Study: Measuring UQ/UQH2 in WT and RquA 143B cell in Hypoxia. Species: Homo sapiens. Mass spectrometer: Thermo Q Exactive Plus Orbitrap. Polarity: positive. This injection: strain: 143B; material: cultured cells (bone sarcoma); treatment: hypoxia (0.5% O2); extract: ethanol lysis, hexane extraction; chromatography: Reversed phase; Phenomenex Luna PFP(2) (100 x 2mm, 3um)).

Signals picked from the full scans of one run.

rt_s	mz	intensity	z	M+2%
257	962.633	1.1e5	1	-
257	656.509	5.6e4	1	27
257	607.489	8.8e4	1	-
257	791.617	5.1e4	-	-
257	602.531	4.8e4	-	-
257	786.480	1.5e5	1	-
257	852.675	3.9e4	-	-
257	631.514	7.9e4	-	-
258	661.506	1.4e5	2	-
258	691.028	1.2e5	1	-
258	973.739	1.2e5	-	-
258	670.465	9.2e4	1	-
258	739.524	5.0e4	-	-
258	682.454	1.4e5	1	13
258	710.488	4.9e4	-	-
258	720.049	1.2e5	1	-
258	990.665	1.1e5	1	25
258	698.451	7.1e4	1	-
258	681.413	6.1e4	-	-
258	756.634	5.4e4	-	-
259	778.586	9.2e4	1	-
259	627.628	9.1e4	-	-
259	629.626	8.7e4	-	-
259	954.722	6.8e4	1	37
259	994.718	6.4e4	1	-
259	633.495	5.8e4	-	-
259	629.545	4.5e4	-	-
259	646.635	4.4e4	-	-
259	730.570	4.0e4	-	-
259	638.632	3.7e4	-	-
259	647.421	1.7e5	1	11
259	791.668	7.9e4	-	-
259	739.542	4.4e4	-	-
259	606.615	5.0e4	-	-
259	664.454	4.7e4	-	-
259	738.549	1.4e5	-	-
259	646.629	4.3e4	-	-
259	946.718	4.3e4	1	-
259	806.572	1.4e5	1	-
259	811.591	1.3e5	-	-
259	764.633	5.8e4	-	-
259	842.668	4.2e4	-	-
259	712.454	9.5e4	1	-
259	791.647	8.5e4	-	-
260	695.443	1.7e5	-	-
260	804.638	1.1e5	1	-
260	846.631	6.2e4	1	-
260	870.694	4.9e4	-	-
260	852.690	4.8e4	-	-
260	600.517	4.8e4	-	-
260	625.508	4.5e4	-	-
260	826.683	4.2e4	-	-
260	605.466	4.0e4	1	-
260	601.522	4.0e4	-	-
260	839.611	9.7e4	-	-
260	803.678	5.4e4	-	-
260	892.699	4.0e4	-	-
260	701.427	6.3e4	-	-
260	724.505	1.1e5	1	-
260	629.636	1.0e5	-	-
260	829.705	4.7e4	-	-
260	626.514	3.7e4	-	-
261	778.572	8.3e4	-	-
261	627.424	5.3e4	1	-
261	833.576	3.7e4	-	-
261	661.519	6.9e4	-	-
261	749.069	1.0e5	-	-
261	807.109	8.6e4	-	-
261	777.589	1.3e5	2	-
261	629.631	9.4e4	-	-
261	602.603	8.2e4	1	-
261	635.653	7.0e4	-	-
261	830.672	6.8e4	-	-
261	658.660	6.2e4	-	-
261	605.606	6.9e4	-	-
262	725.553	6.5e4	1	27
262	836.129	5.1e4	-	-
262	711.436	8.8e4	1	-
262	795.547	7.8e4	-	-
262	751.567	8.4e4	-	-
262	778.588	7.2e4	-	-
262	839.624	5.2e4	-	-
263	764.505	9.0e4	-	-
263	832.589	6.8e4	-	-
263	841.614	1.2e5	1	-
263	705.585	9.8e4	-	-
263	861.660	4.4e4	-	-
263	728.538	3.7e4	-	-
264	602.598	7.1e4	-	-
264	836.127	4.4e4	1	-
264	659.543	4.1e4	-	-
264	631.322	3.8e4	-	-
264	865.149	3.9e4	-	-
264	627.420	1.6e5	1	-
264	893.678	4.3e4	2	-
265	629.642	8.2e4	-	-
265	617.640	7.0e4	-	-
265	711.439	5.1e4	1	-
265	736.626	1.2e5	-	-
265	694.455	5.3e4	1	-
